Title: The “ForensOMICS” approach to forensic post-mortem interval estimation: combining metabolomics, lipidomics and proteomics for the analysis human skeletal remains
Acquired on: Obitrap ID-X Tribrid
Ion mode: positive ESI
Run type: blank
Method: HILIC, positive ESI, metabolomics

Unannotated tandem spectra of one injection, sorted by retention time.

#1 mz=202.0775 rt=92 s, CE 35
#m/z (Th)  Relative
105.108  3
197.065  3
199.140  3
202.077  100

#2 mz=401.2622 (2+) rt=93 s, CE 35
#m/z (Th)  Relative
89.059  100
133.086  72
147.340  55
147.350  68
147.360  84
147.369  54
173.456  81
173.463  56
609.243  53
762.852  55

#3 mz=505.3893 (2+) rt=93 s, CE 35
#m/z (Th)  Relative
133.086  100
173.454  26
173.463  72
177.112  58
221.138  33
283.174  17
362.222  37
547.333  20
591.356  21
920.328  18

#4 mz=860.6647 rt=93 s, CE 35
#m/z (Th)  Relative
126.929  61
133.085  81
158.806  73
258.774  98
358.007  93
424.985  89
548.477  98
622.706  100
811.121  93

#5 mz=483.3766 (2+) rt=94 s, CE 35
#m/z (Th)  Relative
133.085  60
148.977  12
173.462  100
177.112  21
267.730  13
283.174  25
340.208  13
378.574  15
430.389  13
628.168  12

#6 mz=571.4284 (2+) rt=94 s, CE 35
#m/z (Th)  Relative
133.085  51
173.461  100
177.112  17
221.398  10
283.174  10
336.024  9
417.701  10
530.944  11
678.060  9
871.231  10

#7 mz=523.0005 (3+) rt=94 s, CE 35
#m/z (Th)  Relative
133.086  100
173.456  75
177.112  43
199.125  32
221.138  33
236.065  22
243.150  22
344.115  20
1336.869  23
1466.880  20

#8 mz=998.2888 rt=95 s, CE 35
#m/z (Th)  Relative
285.010  68
299.061  59
355.070  100
359.028  35
371.102  54
429.089  63
492.465  26
594.595  26
627.655  30
712.927  29

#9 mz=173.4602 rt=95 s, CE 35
#m/z (Th)  Relative
67.408  63
74.598  63
90.586  69
93.683  67
94.481  62
118.355  60
126.248  71
127.746  63
129.811  62
173.463  100

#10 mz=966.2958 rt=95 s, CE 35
#m/z (Th)  Relative
118.137  57
185.136  66
561.088  83
733.150  100
734.787  82

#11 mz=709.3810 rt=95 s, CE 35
#m/z (Th)  Relative
383.144  18
384.147  19
439.207  24
440.210  33
495.270  35
496.273  72
551.332  12
552.336  40
608.399  56
664.462  100

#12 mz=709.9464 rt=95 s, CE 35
#m/z (Th)  Relative
327.080  13
383.144  18
384.147  16
439.207  22
440.210  33
495.270  32
496.273  71
552.336  41
608.399  57
664.462  100

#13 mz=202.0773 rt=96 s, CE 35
#m/z (Th)  Relative
76.013  4
102.091  4
162.823  3
193.791  3
202.077  100

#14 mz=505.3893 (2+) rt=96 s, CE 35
#m/z (Th)  Relative
133.086  42
173.457  100
173.466  31
177.112  31
199.125  21
221.138  16
228.781  9
239.149  9
362.223  13
927.202  9

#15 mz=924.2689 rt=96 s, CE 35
#m/z (Th)  Relative
223.063  28
225.042  37
285.009  62
299.061  83
355.070  100
356.072  29
357.069  27
359.029  49
371.102  39
429.089  37

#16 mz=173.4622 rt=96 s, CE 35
#m/z (Th)  Relative
65.009  80
71.060  93
87.919  80
112.862  100
114.913  91

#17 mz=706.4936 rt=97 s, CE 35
#m/z (Th)  Relative
287.009  16
301.061  17
327.080  17
357.071  22
383.143  26
439.207  49
495.270  97
551.333  34
607.395  60
663.458  100

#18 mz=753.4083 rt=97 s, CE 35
#m/z (Th)  Relative
133.085  3
656.319  3
680.323  2
685.436  3
695.346  2
696.350  18
711.380  6
712.382  100
753.407  8

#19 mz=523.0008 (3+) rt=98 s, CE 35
#m/z (Th)  Relative
133.085  78
173.457  100
173.466  20
177.112  17
199.125  23
286.730  20
397.243  26
405.791  18
642.239  17
1234.268  18

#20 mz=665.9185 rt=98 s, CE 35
#m/z (Th)  Relative
328.081  31
384.144  31
385.147  20
440.206  48
441.209  51
496.269  71
497.271  100
552.331  28
553.334  53
609.396  72

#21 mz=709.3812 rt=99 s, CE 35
#m/z (Th)  Relative
383.144  20
384.148  21
439.207  27
440.210  40
495.270  49
496.273  99
551.332  16
552.336  54
608.399  65
664.462  100

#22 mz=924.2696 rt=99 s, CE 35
#m/z (Th)  Relative
133.086  30
283.029  28
285.009  57
299.061  66
355.070  100
359.028  69
371.101  63
429.088  46
483.791  29
746.393  28

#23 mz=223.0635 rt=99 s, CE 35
#m/z (Th)  Relative
57.001  25
73.028  100
149.023  38
174.140  28
209.011  51
211.790  27
215.786  26
223.063  29

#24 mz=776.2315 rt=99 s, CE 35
#m/z (Th)  Relative
223.063  37
225.043  44
285.009  39
299.061  81
300.061  39
355.070  72
356.070  100
371.101  34
372.104  34
430.090  33

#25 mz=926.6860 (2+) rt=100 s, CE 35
#m/z (Th)  Relative
173.461  100
223.063  29
285.010  27
299.061  58
355.070  76
359.029  61
371.101  58
429.089  37
445.118  24
1136.851  22

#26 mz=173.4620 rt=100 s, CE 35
#m/z (Th)  Relative
72.713  48
102.273  46
123.798  47
135.805  49
147.338  50
147.357  100
147.367  92
147.377  68
166.576  46
173.465  82

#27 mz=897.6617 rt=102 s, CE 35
#m/z (Th)  Relative
148.120  61
156.856  75
162.923  65
190.191  67
265.068  75
434.775  86
591.856  100
595.725  96

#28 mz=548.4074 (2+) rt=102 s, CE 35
#m/z (Th)  Relative
117.091  25
133.085  100
177.112  58
219.122  22
221.138  29
383.331  27
548.407  29
740.462  27
992.743  73
1078.781  26

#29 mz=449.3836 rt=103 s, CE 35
#m/z (Th)  Relative
71.085  48
89.059  100
133.086  55
163.071  38
189.851  41
190.918  38
361.026  37
431.087  56

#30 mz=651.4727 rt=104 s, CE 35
#m/z (Th)  Relative
89.059  18
98.984  14
133.086  13
203.106  20
204.110  11
259.169  100
260.172  77
375.301  26
376.304  37
634.465  50

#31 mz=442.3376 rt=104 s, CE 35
#m/z (Th)  Relative
69.580  23
96.321  21
111.339  21
156.622  22
157.509  21
173.455  90
173.464  100
179.745  20
357.912  26
414.562  26

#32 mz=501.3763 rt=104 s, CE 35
#m/z (Th)  Relative
126.083  7
129.057  8
135.934  6
161.810  7
501.376  100

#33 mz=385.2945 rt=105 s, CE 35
#m/z (Th)  Relative
100.074  7
155.138  9
192.884  8
307.744  9
324.326  15
385.293  100

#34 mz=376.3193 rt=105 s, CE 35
#m/z (Th)  Relative
105.033  21
149.059  100
376.319  14

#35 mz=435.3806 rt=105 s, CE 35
#m/z (Th)  Relative
66.066  74
142.185  82
230.027  88
250.010  84
301.844  77
308.105  100

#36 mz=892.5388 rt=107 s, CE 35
#m/z (Th)  Relative
95.118  39
120.989  48
161.975  67
193.207  62
367.667  72
614.784  100

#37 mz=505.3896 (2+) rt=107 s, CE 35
#m/z (Th)  Relative
133.086  100
177.112  60
199.125  20
221.138  36
362.222  50
362.724  21
503.306  20
547.332  22
591.357  19
635.384  13

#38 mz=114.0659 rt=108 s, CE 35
#m/z (Th)  Relative
69.070  14
69.887  10
96.081  10
108.141  10
114.066  100

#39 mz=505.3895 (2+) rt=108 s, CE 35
#m/z (Th)  Relative
133.086  100
134.089  26
173.458  34
177.112  59
221.138  22
221.640  15
222.141  17
362.724  34
363.225  33
507.271  16

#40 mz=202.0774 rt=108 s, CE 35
#m/z (Th)  Relative
74.103  4
102.092  4
132.873  3
202.077  100

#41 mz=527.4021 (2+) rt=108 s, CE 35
#m/z (Th)  Relative
133.086  100
173.460  23
177.112  49
199.125  18
221.138  26
384.236  31
518.888  11
547.332  13
591.358  12
635.385  10

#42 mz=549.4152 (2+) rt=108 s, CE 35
#m/z (Th)  Relative
133.086  100
134.089  13
177.112  50
199.125  12
221.138  28
221.640  12
243.653  10
406.248  14
406.750  24
541.403  17

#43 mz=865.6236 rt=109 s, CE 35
#m/z (Th)  Relative
105.070  7
133.086  7
177.112  4
218.247  4
225.204  4
282.068  4
339.931  4
426.665  4
479.922  4
865.621  100

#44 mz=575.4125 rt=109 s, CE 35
#m/z (Th)  Relative
93.940  11
105.070  33
108.112  11
137.828  11
153.151  12
368.905  13
381.243  13
575.411  100

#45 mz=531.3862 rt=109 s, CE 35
#m/z (Th)  Relative
76.965  20
91.089  19
104.011  20
106.876  20
133.101  22
135.017  23
296.034  20
327.765  24
514.654  25
531.386  100

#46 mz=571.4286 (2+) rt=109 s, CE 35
#m/z (Th)  Relative
117.091  13
133.086  100
177.112  50
199.125  18
221.138  30
243.151  12
341.341  13
428.262  16
562.915  13
696.437  11

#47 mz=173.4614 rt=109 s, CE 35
#m/z (Th)  Relative
52.965  35
59.049  100
65.011  37
95.004  33

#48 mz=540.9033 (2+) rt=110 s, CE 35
#m/z (Th)  Relative
103.039  14
133.086  100
177.112  50
221.138  28
241.216  20
327.201  34
341.181  13
523.383  15
523.422  13
1036.767  18

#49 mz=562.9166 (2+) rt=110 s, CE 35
#m/z (Th)  Relative
117.091  26
133.086  100
173.455  62
173.464  86
177.112  63
221.138  28
266.232  23
276.599  21
731.217  22
1080.800  37

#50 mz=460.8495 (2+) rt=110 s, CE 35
#m/z (Th)  Relative
133.086  51
170.905  9
173.452  14
173.459  100
177.111  19
221.138  16
259.728  12
282.234  11
385.706  10
639.831  10

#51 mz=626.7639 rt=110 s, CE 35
#m/z (Th)  Relative
80.078  35
87.044  88
89.060  100
103.038  29
133.085  68
155.944  29
165.919  32
199.237  30
207.131  32
370.272  32

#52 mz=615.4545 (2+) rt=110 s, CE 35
#m/z (Th)  Relative
133.086  100
173.456  18
177.112  60
221.138  44
341.341  19
385.368  17
472.288  18
606.940  16
607.443  17
740.464  14

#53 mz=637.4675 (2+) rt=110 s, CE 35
#m/z (Th)  Relative
117.091  14
131.070  7
133.086  100
173.462  13
177.112  44
221.138  17
341.342  8
385.368  6
628.955  8
784.491  6

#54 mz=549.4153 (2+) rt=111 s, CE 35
#m/z (Th)  Relative
105.070  78
133.086  100
134.089  31
173.457  49
177.112  30
178.115  16
407.252  18
407.754  17
542.408  14
980.593  33

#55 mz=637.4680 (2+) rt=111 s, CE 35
#m/z (Th)  Relative
117.091  12
133.086  100
134.089  23
177.112  46
178.115  14
221.138  20
630.459  29
638.972  18
1083.806  11
1156.697  22

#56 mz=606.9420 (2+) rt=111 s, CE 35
#m/z (Th)  Relative
117.091  18
133.086  100
147.350  15
147.361  16
173.462  14
177.112  45
221.138  19
283.174  12
353.216  13
1168.849  28

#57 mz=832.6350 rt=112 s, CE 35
#m/z (Th)  Relative
89.059  98
117.091  13
131.070  9
133.086  100
177.112  49
221.138  12
227.200  23
315.289  13
635.383  20
817.591  40

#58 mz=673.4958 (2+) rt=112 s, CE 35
#m/z (Th)  Relative
133.086  100
173.459  63
177.112  31
178.116  9
199.124  12
221.138  11
283.175  8
1106.032  8
1300.927  37
1301.927  37

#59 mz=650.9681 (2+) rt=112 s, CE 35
#m/z (Th)  Relative
117.091  9
124.024  9
133.085  97
157.254  9
173.462  100
177.112  52
221.138  22
335.839  13
353.217  18
375.617  12

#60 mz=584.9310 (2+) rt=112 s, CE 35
#m/z (Th)  Relative
133.086  100
147.338  14
147.349  21
147.359  19
147.368  14
173.457  17
177.112  39
221.138  22
341.342  12
1124.825  21

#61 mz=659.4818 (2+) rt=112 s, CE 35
#m/z (Th)  Relative
117.091  15
133.086  100
173.462  23
177.112  42
199.125  9
221.138  26
341.341  12
651.469  9
872.539  7
992.740  9

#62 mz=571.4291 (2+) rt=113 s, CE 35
#m/z (Th)  Relative
117.091  10
133.086  100
173.460  42
177.112  43
221.138  21
341.342  13
428.262  11
562.914  13
635.383  11
723.440  10

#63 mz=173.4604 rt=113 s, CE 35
#m/z (Th)  Relative
51.429  13
60.559  15
68.289  14
71.950  12
81.136  13
125.772  14
130.158  19
144.066  14
160.434  14
173.457  100

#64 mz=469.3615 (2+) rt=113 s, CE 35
#m/z (Th)  Relative
133.086  100
173.460  28
177.112  47
177.614  10
199.125  16
221.138  20
340.709  11
547.332  11
548.336  10
740.464  13

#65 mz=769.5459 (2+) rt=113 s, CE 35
#m/z (Th)  Relative
133.086  100
134.089  12
173.459  13
177.112  51
221.138  27
283.175  9
341.341  16
385.368  9
761.534  17
762.036  15

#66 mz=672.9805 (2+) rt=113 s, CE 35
#m/z (Th)  Relative
133.085  100
173.454  60
173.464  65
177.112  56
221.138  32
262.967  13
393.520  14
533.924  17
1017.373  16
1177.629  15

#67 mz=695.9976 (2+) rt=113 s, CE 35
#m/z (Th)  Relative
133.086  100
134.089  10
147.351  10
147.360  12
173.456  11
177.112  35
199.125  13
221.138  22
229.651  10
1345.953  13

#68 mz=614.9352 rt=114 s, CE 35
#m/z (Th)  Relative
89.059  100
98.131  18
124.850  14
133.086  34
177.112  27
186.212  15
239.754  13

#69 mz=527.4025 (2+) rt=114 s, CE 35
#m/z (Th)  Relative
133.086  100
147.339  40
147.350  67
147.360  72
147.370  43
173.462  52
221.139  66
279.023  46
418.050  44
428.261  39

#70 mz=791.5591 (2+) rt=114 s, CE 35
#m/z (Th)  Relative
133.086  100
134.089  11
173.457  15
177.112  49
221.138  25
341.341  18
385.368  11
783.547  21
784.049  13
1301.925  9

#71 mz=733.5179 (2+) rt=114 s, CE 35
#m/z (Th)  Relative
131.070  10
133.086  100
173.464  17
177.112  43
199.125  11
221.138  23
313.310  12
357.337  11
725.505  13
733.517  22

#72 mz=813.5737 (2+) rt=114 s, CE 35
#m/z (Th)  Relative
173.458  38
177.112  100
199.125  24
221.138  57
229.651  22
309.190  21
341.342  35
385.368  22
805.559  40
813.571  83

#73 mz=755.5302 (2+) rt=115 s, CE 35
#m/z (Th)  Relative
133.086  100
177.112  52
199.125  14
221.138  30
313.309  20
353.217  10
357.336  13
747.518  16
755.529  34
1184.839  10

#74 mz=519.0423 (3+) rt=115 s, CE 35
#m/z (Th)  Relative
133.086  100
155.099  7
177.112  59
199.125  13
221.138  33
265.164  9
283.175  9
309.190  8
341.342  8
385.368  8

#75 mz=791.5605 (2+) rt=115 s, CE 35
#m/z (Th)  Relative
133.086  100
134.089  19
173.456  19
177.112  51
221.138  25
784.550  23
785.051  13
793.064  75
793.432  14
793.564  48

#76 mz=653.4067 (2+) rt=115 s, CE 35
#m/z (Th)  Relative
121.065  16
133.086  100
147.080  19
173.460  45
177.112  60
221.138  29
225.127  34
373.216  13
828.514  13
1184.712  71

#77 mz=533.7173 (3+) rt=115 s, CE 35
#m/z (Th)  Relative
133.086  100
173.455  59
173.464  70
177.112  57
199.125  29
221.138  28
341.342  16
355.792  13
714.718  13
1130.385  16

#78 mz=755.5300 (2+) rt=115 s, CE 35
#m/z (Th)  Relative
133.086  100
134.089  24
173.459  90
177.112  58
221.138  25
221.640  11
748.020  30
748.521  11
757.034  49
1274.907  13

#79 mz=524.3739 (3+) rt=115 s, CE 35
#m/z (Th)  Relative
133.086  100
155.099  11
173.456  18
177.112  54
199.125  21
221.138  26
243.151  10
265.164  17
313.310  8
635.385  8

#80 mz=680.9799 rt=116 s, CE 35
#m/z (Th)  Relative
89.059  100
133.086  34
177.112  32
271.960  23
377.952  19
419.321  24
425.051  19
541.448  20
558.442  20
563.754  21

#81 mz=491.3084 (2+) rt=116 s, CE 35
#m/z (Th)  Relative
105.070  100
121.064  27
133.086  29
147.080  8
165.091  6
177.112  18
221.138  6
269.153  7
843.493  8
860.520  37

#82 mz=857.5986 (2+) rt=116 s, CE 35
#m/z (Th)  Relative
173.456  45
177.112  100
221.138  53
341.341  35
385.368  25
849.583  41
850.087  27
1301.924  23
1345.951  21
1434.004  24

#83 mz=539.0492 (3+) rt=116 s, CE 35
#m/z (Th)  Relative
155.099  14
173.462  17
177.112  100
199.125  39
221.138  66
243.151  19
265.164  19
309.191  16
313.310  23
353.217  15

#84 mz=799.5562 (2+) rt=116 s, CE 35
#m/z (Th)  Relative
133.086  100
177.112  46
199.125  13
221.138  29
313.310  17
353.217  10
357.337  10
791.544  21
799.555  32
1272.894  8

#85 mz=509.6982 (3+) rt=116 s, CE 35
#m/z (Th)  Relative
133.086  100
173.459  38
177.112  54
199.125  15
221.138  23
243.151  9
265.164  8
283.175  8
313.310  9
547.332  9

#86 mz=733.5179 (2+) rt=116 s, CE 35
#m/z (Th)  Relative
133.086  62
173.454  60
173.464  100
177.112  28
178.115  12
310.193  13
605.479  14
672.591  15
735.022  41
735.522  14

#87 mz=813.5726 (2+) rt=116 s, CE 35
#m/z (Th)  Relative
147.347  11
147.357  15
173.457  12
177.112  35
221.138  28
342.344  11
807.064  12
815.075  100
815.577  49
1391.980  12

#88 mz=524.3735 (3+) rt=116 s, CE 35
#m/z (Th)  Relative
133.086  100
173.463  19
175.096  10
177.112  52
199.125  15
221.138  34
243.152  10
283.176  10
353.217  10
546.837  11

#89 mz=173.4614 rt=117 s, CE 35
#m/z (Th)  Relative
61.882  19
62.541  19
96.720  23
97.258  25
108.512  21
112.033  21
117.433  21
126.459  19
162.516  20
173.464  100

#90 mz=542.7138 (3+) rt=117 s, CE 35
#m/z (Th)  Relative
150.436  17
173.454  34
173.463  100
177.112  56
199.125  24
221.138  21
403.646  18
709.451  19
964.581  40
1351.474  18

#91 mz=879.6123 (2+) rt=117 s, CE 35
#m/z (Th)  Relative
177.112  53
221.138  30
341.341  15
342.345  11
385.368  11
872.101  14
872.601  18
881.115  100
881.485  14
881.615  19

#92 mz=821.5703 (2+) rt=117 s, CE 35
#m/z (Th)  Relative
173.457  60
177.112  100
199.125  17
221.138  50
313.310  25
357.336  21
813.561  20
814.061  25
1137.696  15
1361.950  19

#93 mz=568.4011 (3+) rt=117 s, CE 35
#m/z (Th)  Relative
173.460  31
177.112  100
199.125  37
221.138  72
229.652  14
243.151  19
265.164  16
309.191  18
313.310  22
353.218  16

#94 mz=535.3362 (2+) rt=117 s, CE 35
#m/z (Th)  Relative
105.070  100
121.064  30
133.086  50
173.461  40
177.112  33
199.125  10
221.138  16
269.154  16
948.572  46
949.576  13

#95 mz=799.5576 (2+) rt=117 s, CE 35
#m/z (Th)  Relative
133.086  100
134.089  20
147.361  19
173.460  26
177.112  52
221.138  23
313.309  22
792.545  22
801.061  94
801.562  60

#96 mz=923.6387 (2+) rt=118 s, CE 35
#m/z (Th)  Relative
173.461  55
177.112  100
199.125  23
221.138  47
283.174  20
341.341  33
385.368  22
915.624  27
916.123  29
925.141  28

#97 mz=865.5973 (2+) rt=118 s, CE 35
#m/z (Th)  Relative
173.456  21
177.112  100
199.125  19
221.138  55
309.191  16
313.310  32
357.337  31
857.583  28
865.596  83
1450.003  18

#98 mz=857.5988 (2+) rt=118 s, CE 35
#m/z (Th)  Relative
173.455  25
173.465  23
177.112  27
178.116  11
199.125  11
221.138  16
341.342  12
850.589  19
859.102  100
859.603  54

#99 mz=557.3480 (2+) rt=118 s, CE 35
#m/z (Th)  Relative
105.070  100
121.064  32
133.086  61
173.455  21
173.465  23
177.112  27
221.138  22
269.153  14
992.599  21
993.603  17

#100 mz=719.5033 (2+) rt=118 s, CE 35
#m/z (Th)  Relative
133.086  100
147.351  13
147.360  14
173.457  14
177.112  48
221.138  23
225.127  15
329.304  12
711.491  15
987.604  10

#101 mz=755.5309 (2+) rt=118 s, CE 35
#m/z (Th)  Relative
133.086  53
173.461  100
177.112  23
221.138  9
375.700  10
755.530  12
828.154  10
888.862  10
1077.789  10
1177.405  10

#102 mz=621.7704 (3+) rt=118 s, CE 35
#m/z (Th)  Relative
173.460  100
177.112  89
199.125  17
221.138  38
265.164  16
341.341  14
385.368  13
616.759  12
836.595  14
872.539  12

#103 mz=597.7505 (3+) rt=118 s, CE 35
#m/z (Th)  Relative
155.099  16
173.461  63
177.112  100
199.125  33
221.138  56
243.151  23
309.190  15
313.310  20
353.217  16
357.336  19

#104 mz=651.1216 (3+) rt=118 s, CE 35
#m/z (Th)  Relative
173.458  34
177.112  100
199.125  39
221.138  69
229.651  24
243.151  28
265.164  21
309.190  23
341.341  26
385.368  19

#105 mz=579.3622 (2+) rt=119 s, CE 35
#m/z (Th)  Relative
117.091  12
121.064  40
133.086  100
173.459  20
177.112  50
199.125  13
221.138  39
269.153  22
353.217  13
1036.626  35

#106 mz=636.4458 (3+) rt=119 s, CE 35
#m/z (Th)  Relative
173.453  14
173.462  100
177.112  31
221.138  16
270.839  9
411.753  8
776.487  8
933.983  8
1533.028  8
1652.007  9

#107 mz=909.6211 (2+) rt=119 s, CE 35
#m/z (Th)  Relative
155.099  11
173.459  76
177.112  40
221.138  14
265.164  14
309.190  12
313.310  13
353.218  11
901.102  11
909.623  100

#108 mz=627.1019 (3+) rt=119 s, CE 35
#m/z (Th)  Relative
177.112  100
199.125  43
221.138  63
229.652  21
243.151  27
309.190  25
313.310  36
353.217  20
357.336  23
397.243  16

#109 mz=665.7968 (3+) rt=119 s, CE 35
#m/z (Th)  Relative
173.457  31
177.112  100
221.138  22
341.341  14
353.218  15
385.367  14
767.463  14
1100.873  13
1584.057  12
1662.860  12

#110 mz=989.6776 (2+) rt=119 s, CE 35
#m/z (Th)  Relative
173.455  22
173.464  25
177.112  38
221.138  15
341.342  10
385.368  12
981.160  13
989.675  100
1344.954  10
1565.079  12

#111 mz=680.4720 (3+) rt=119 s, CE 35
#m/z (Th)  Relative
173.457  69
177.112  100
221.138  76
229.651  31
243.151  27
265.163  26
385.368  36
495.266  59
551.329  50
607.388  33

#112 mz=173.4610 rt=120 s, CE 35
#m/z (Th)  Relative
94.957  80
101.082  74
131.085  100
137.170  75
159.799  73

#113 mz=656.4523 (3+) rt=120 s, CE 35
#m/z (Th)  Relative
173.456  100
173.465  44
177.112  52
221.138  45
251.663  16
357.337  15
363.791  14
887.604  13
1429.312  14
1923.457  15

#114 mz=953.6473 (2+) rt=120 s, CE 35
#m/z (Th)  Relative
173.462  100
177.112  48
362.105  11
879.350  11
920.851  10
953.652  23
1180.718  11
1233.902  13
1347.716  11
1670.088  10

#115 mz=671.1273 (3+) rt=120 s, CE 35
#m/z (Th)  Relative
173.459  100
177.112  60
199.125  31
221.138  71
240.185  30
313.309  35
353.216  30
363.789  28
817.668  24
933.180  24

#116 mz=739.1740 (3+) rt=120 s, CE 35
#m/z (Th)  Relative
173.461  100
177.112  55
199.125  11
221.138  28
221.640  11
229.651  12
341.341  14
385.368  9
863.543  10
1011.690  10

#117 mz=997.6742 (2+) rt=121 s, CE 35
#m/z (Th)  Relative
173.462  16
177.112  39
199.125  16
221.138  33
309.191  15
313.309  20
357.335  17
989.658  21
997.685  100
1357.834  18

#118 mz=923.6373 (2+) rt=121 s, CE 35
#m/z (Th)  Relative
173.457  100
173.466  19
177.112  71
221.138  44
341.341  21
371.101  17
915.627  40
916.134  18
1389.974  17
1522.064  16
